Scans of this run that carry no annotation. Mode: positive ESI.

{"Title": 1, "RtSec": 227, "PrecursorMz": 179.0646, "moz": [91.0250, 128.0411, 151.0312, 152.0392, 153.0443, 164.0371, 169.0406, 176.0416, 177.0492, 177.0830, 179.0634], "rel_int": [2, 2, 6, 22, 5, 2, 2, 11, 36, 2, 100]}

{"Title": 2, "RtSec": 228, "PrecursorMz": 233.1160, "moz": [91.0249, 92.0289, 103.0276, 105.0422, 115.0281, 117.0432, 118.0460, 127.0267, 128.0363, 129.0445, 141.0465, 142.0545, 153.0480, 154.0539, 155.0375, 155.0629, 165.0450, 167.0629, 178.0569, 179.0639, 190.0576, 191.0659, 192.0743, 193.0805, 202.0584, 203.0671, 204.0737, 205.0829, 206.0870, 215.0683, 216.0764, 217.0840, 218.0911, 219.0954, 231.0982, 233.1161], "rel_int": [41, 3, 7, 27, 15, 21, 3, 2, 6, 14, 10, 3, 9, 3, 3, 18, 5, 3, 25, 13, 9, 83, 22, 4, 7, 77, 59, 43, 8, 6, 9, 34, 100, 13, 5, 60]}

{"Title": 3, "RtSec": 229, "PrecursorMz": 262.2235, "moz": [88.0465, 118.0596, 122.0544, 154.2036, 160.8775, 214.1995, 215.2034, 262.2231], "rel_int": [26, 14, 6, 4, 4, 100, 11, 40]}

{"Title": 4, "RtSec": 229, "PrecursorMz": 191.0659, "moz": [117.0414, 135.0203, 165.0475, 189.0515, 191.0662], "rel_int": [5, 12, 17, 51, 100]}

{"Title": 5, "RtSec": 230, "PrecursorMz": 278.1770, "moz": [84.0504, 91.0247, 92.0278, 103.0261, 105.0421, 106.0450, 115.0274, 117.0434, 118.0472, 128.0367, 129.0446, 141.0461, 153.0463, 154.0546, 155.0630, 156.0668, 165.0487, 178.0573, 179.0645, 180.0684, 190.0585, 191.0661, 192.0716, 193.0814, 203.0669, 204.0747, 205.0825, 206.0867, 207.0984, 217.0835, 218.0914, 219.0952, 231.1007, 233.1160, 234.1196, 278.1766], "rel_int": [8, 56, 4, 4, 63, 6, 11, 73, 7, 3, 23, 10, 4, 3, 42, 5, 3, 27, 38, 5, 5, 100, 27, 18, 28, 31, 60, 10, 5, 9, 72, 14, 4, 85, 16, 43]}

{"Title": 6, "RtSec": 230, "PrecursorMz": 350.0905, "moz": [288.4749, 334.0959, 348.0750, 350.0894], "rel_int": [2, 8, 2, 100]}

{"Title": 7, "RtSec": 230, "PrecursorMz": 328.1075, "moz": [148.8728, 198.0721, 214.0681, 226.0700, 228.0507, 240.0497, 254.0679, 258.0599, 280.0478, 282.0630, 283.0657, 284.0775, 300.0750, 301.0777, 328.1097], "rel_int": [1, 7, 1, 2, 1, 3, 2, 1, 1, 100, 14, 6, 35, 7, 2]}

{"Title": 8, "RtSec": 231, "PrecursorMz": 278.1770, "moz": [79.0226, 84.0508, 91.0249, 92.0277, 103.0265, 105.0421, 106.0451, 115.0275, 117.0434, 118.0466, 128.0369, 129.0448, 141.0462, 153.0477, 155.0628, 156.0665, 178.0572, 179.0645, 180.0677, 190.0586, 191.0660, 192.0725, 193.0809, 203.0669, 204.0742, 205.0822, 206.0862, 207.0991, 216.0756, 217.0840, 218.0915, 219.0947, 231.1014, 233.1160, 234.1200, 278.1771], "rel_int": [3, 7, 59, 4, 5, 66, 6, 12, 75, 8, 2, 23, 10, 4, 45, 5, 29, 39, 5, 4, 100, 31, 16, 25, 36, 54, 9, 6, 3, 10, 72, 12, 5, 94, 18, 48]}

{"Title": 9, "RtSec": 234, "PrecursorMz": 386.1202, "moz": [95.0184, 108.0166, 125.0320, 155.9871, 172.0668, 173.0466, 214.0727, 215.0706, 216.0847, 229.0916, 230.0990, 231.1057, 232.1079, 268.0405, 294.8961, 304.1107, 320.1408, 341.1884, 386.1204], "rel_int": [3, 6, 5, 3, 4, 2, 3, 6, 2, 100, 52, 50, 8, 2, 3, 4, 5, 2, 50]}

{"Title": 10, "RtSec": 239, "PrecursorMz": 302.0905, "moz": [152.9963, 172.0550, 200.0528, 256.0454, 257.0510, 258.0526, 274.0568, 275.0616], "rel_int": [2, 13, 8, 100, 15, 6, 14, 4]}

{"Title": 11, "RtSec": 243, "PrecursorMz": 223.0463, "moz": [73.0148, 84.9292, 132.9884, 145.0405, 150.9991, 156.9969, 164.9609, 169.0134, 170.0145, 178.9797, 188.9994, 190.9818, 191.9831, 192.8508, 192.9791, 194.9785, 196.9545, 198.9724, 207.0141, 208.0152, 208.9934, 209.9948, 210.0235, 210.9884, 215.9687], "rel_int": [4, 3, 4, 3, 3, 3, 4, 7, 3, 5, 3, 81, 15, 3, 12, 6, 3, 6, 100, 13, 94, 15, 3, 11, 3]}

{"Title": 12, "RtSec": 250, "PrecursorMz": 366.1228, "moz": [148.9861, 268.0842, 269.0885, 322.0928, 323.0982, 324.0985, 328.0918, 334.0952, 335.0940, 337.1901, 338.0865, 366.1224], "rel_int": [3, 19, 7, 12, 34, 7, 7, 7, 4, 4, 4, 100]}

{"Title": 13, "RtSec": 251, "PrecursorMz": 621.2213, "moz": [322.0940, 323.0973, 324.1004, 477.9849, 540.0031, 558.0149], "rel_int": [100, 19, 2, 1, 4, 1]}

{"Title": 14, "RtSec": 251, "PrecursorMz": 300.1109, "moz": [184.0916, 212.0894, 213.0929, 240.0847, 268.0827, 269.0859, 270.0886, 286.0948], "rel_int": [6, 13, 2, 1, 100, 16, 1, 5]}

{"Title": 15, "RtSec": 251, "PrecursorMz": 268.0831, "moz": [105.0437, 119.0611, 123.0598, 130.9771, 148.9878, 156.0606, 168.0625, 184.0923, 185.0974, 196.0928, 211.0781, 212.0412, 212.0890, 213.0927, 240.0460, 240.0848, 268.0826], "rel_int": [1, 1, 1, 1, 1, 2, 2, 71, 11, 5, 1, 1, 55, 5, 1, 2, 100]}

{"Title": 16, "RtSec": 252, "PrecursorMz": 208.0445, "moz": [70.9478, 84.9289, 164.0760, 184.0928], "rel_int": [49, 82, 33, 100]}

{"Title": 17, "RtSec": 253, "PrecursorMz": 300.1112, "moz": [184.0931, 185.0946, 212.0890, 213.0929, 240.2139, 266.0681, 268.0827, 269.0859, 272.0757, 286.1045], "rel_int": [4, 1, 11, 3, 2, 1, 100, 17, 1, 1]}

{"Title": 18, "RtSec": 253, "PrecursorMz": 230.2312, "moz": [132.9032, 207.0037, 212.0915, 212.2190, 213.2239, 217.0804, 230.2314], "rel_int": [4, 5, 4, 29, 9, 4, 100]}

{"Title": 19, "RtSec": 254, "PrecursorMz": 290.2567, "moz": [74.0278, 88.0459, 104.0432, 118.0600, 122.0552, 242.2319, 243.2350, 244.2361, 272.2454, 290.2557], "rel_int": [1, 17, 2, 8, 5, 100, 15, 2, 6, 42]}

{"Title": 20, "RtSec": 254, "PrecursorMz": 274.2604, "moz": [84.9291, 88.0463, 105.0414, 106.0595, 117.0438, 156.9861, 191.0647, 203.0670, 204.0744, 205.0831, 212.2202, 218.0905, 233.1171, 254.2276, 256.2495, 272.2409, 274.2601], "rel_int": [4, 7, 8, 8, 7, 3, 13, 4, 8, 3, 8, 9, 5, 4, 23, 3, 100]}

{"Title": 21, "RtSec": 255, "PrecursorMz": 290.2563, "moz": [88.0457, 118.0592, 122.0533, 210.2067, 228.2149, 229.0945, 242.2316, 243.2362, 272.2460, 288.2747, 290.2566], "rel_int": [30, 18, 3, 3, 3, 2, 100, 18, 4, 2, 41]}

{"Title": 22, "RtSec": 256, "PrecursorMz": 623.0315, "moz": [289.9314, 290.9146, 331.9428, 351.9518, 393.9637, 413.9701, 415.9678, 455.9814, 457.9758, 475.9886, 477.9844, 478.9800, 540.0034, 541.0048, 558.0167, 623.0320], "rel_int": [4, 4, 8, 5, 16, 8, 8, 14, 5, 17, 28, 4, 71, 9, 22, 100]}

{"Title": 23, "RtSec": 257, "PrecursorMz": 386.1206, "moz": [92.0199, 106.0376, 108.0174, 123.0531, 125.0328, 148.9860, 155.9891, 172.0683, 173.0424, 197.0620, 199.0830, 202.0800, 203.0792, 214.0645, 215.0733, 216.0803, 217.0914, 229.0918, 230.0983, 231.1067, 232.1095, 245.0879, 275.9339, 293.0582, 305.1151, 306.1170, 311.0714, 320.1389, 321.1559, 386.1204], "rel_int": [4, 5, 7, 1, 4, 1, 10, 2, 1, 1, 2, 6, 1, 3, 10, 4, 1, 100, 46, 48, 6, 4, 1, 6, 5, 1, 2, 8, 2, 55]}

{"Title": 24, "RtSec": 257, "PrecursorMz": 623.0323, "moz": [289.9282, 331.9421, 351.9508, 353.9450, 393.9611, 413.9704, 415.9674, 455.9819, 457.9796, 475.9897, 477.9853, 478.9835, 540.0037, 541.0081, 558.0167, 623.0325], "rel_int": [4, 8, 7, 4, 17, 9, 9, 11, 4, 16, 28, 4, 73, 9, 26, 100]}

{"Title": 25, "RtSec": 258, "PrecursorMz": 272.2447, "moz": [70.0351, 86.0301, 88.0453, 100.0468, 102.0621, 108.0179, 130.9767, 254.2331, 255.2363, 256.2466, 272.2443], "rel_int": [5, 15, 9, 17, 5, 6, 6, 100, 21, 14, 17]}

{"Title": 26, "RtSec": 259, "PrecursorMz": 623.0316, "moz": [125.9661, 269.9228, 289.9306, 329.9479, 331.9436, 351.9520, 353.9446, 373.9540, 393.9637, 413.9686, 415.9646, 455.9828, 457.9769, 475.9883, 477.9847, 540.0032, 541.0065, 558.0156, 623.0311], "rel_int": [4, 4, 5, 4, 8, 6, 4, 4, 17, 12, 10, 12, 4, 20, 29, 80, 8, 22, 100]}

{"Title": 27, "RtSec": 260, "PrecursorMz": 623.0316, "moz": [269.9233, 289.9288, 290.9162, 331.9422, 351.9474, 353.9470, 393.9644, 413.9697, 415.9666, 455.9825, 457.9789, 475.9881, 477.9849, 540.0041, 541.0067, 558.0145, 559.0195, 623.0303], "rel_int": [4, 5, 4, 10, 5, 4, 16, 10, 11, 16, 5, 19, 34, 82, 12, 30, 3, 100]}

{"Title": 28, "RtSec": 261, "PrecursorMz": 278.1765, "moz": [84.0501, 86.0664, 91.0250, 105.0423, 106.0469, 117.0434, 118.0458, 124.0619, 129.0448, 141.0462, 155.0634, 156.0676, 165.0460, 178.0567, 179.0656, 180.0683, 190.0586, 191.0655, 192.0728, 193.0822, 203.0667, 204.0742, 205.0829, 206.0885, 212.9254, 217.0839, 218.0905, 219.0987, 231.1023, 233.1165, 234.1212, 278.1768], "rel_int": [4, 5, 55, 73, 5, 58, 6, 6, 22, 9, 44, 5, 4, 27, 29, 9, 5, 92, 42, 8, 22, 22, 60, 12, 5, 7, 65, 16, 7, 100, 28, 43]}

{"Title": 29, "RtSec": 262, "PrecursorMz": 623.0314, "moz": [289.9299, 290.9137, 291.9273, 331.9450, 333.9388, 351.9541, 373.9575, 393.9624, 395.9608, 413.9726, 415.9672, 455.9843, 475.9904, 477.9856, 540.0034, 541.0067, 558.0147, 623.0311], "rel_int": [4, 3, 3, 10, 4, 4, 4, 16, 3, 11, 10, 11, 15, 23, 69, 7, 23, 100]}

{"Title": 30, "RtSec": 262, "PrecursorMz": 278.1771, "moz": [80.0294, 84.0504, 91.0250, 92.0273, 95.0583, 105.0421, 115.0277, 117.0430, 118.0481, 129.0433, 130.0464, 135.0936, 145.0273, 155.0631, 156.0679, 156.9543, 178.0571, 179.0638, 180.0672, 190.0586, 191.0658, 192.0705, 193.0792, 203.0669, 204.0722, 205.0825, 206.0844, 207.1027, 217.0832, 218.0908, 219.0923, 233.1154, 234.1218, 278.1784], "rel_int": [6, 5, 52, 7, 5, 46, 12, 86, 5, 22, 6, 6, 5, 52, 7, 6, 23, 20, 8, 5, 93, 26, 15, 33, 43, 50, 16, 6, 7, 58, 18, 100, 15, 46]}

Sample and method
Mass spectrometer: impact HD
Method: C18 reversed phase, positive ESI, Q-TOF (impact HD)
Run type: pooled QC
Project: Amycolatopsis sp AA4 - small dataset
Tags: Amycolatopsis, Actinobacteria
